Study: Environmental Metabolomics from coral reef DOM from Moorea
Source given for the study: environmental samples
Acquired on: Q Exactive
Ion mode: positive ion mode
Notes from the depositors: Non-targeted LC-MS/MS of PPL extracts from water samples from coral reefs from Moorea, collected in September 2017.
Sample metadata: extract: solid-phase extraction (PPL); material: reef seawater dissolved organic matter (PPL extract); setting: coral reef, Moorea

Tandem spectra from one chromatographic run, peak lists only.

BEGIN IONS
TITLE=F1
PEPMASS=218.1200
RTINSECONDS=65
85.028 100
159.065 19
218.118 19
144.102 4
END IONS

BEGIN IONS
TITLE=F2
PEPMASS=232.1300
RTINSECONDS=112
85.029 100
232.129 25
173.078 20
144.102 4
99.044 3
END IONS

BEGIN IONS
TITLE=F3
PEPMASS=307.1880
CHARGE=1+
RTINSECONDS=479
307.187 100
289.180 12
261.100 11
222.157 9
144.081 8
81.070 8
133.101 8
119.086 7
93.070 7
107.085 7
END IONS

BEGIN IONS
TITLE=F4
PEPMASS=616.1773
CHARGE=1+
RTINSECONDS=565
616.177 100
557.164 50
498.150 12
543.144 1
END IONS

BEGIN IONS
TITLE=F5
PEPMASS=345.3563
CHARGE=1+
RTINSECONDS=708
345.360 100
75.064 23
85.101 5
128.145 2
105.070 1
END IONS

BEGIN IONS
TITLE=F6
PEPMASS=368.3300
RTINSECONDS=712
368.329 100
118.086 17
90.976 2
350.281 1
END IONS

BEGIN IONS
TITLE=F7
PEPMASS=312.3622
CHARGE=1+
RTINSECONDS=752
312.363 100
90.977 4
107.967 3
158.965 1
175.955 1
END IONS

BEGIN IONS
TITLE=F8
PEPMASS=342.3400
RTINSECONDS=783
342.338 100
118.086 95
80.948 6
END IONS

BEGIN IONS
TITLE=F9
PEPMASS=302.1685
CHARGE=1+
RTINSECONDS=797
302.168 100
237.909 89
148.022 39
255.919 18
150.037 15
84.960 12
220.091 11
219.898 8
175.032 8
224.898 6
END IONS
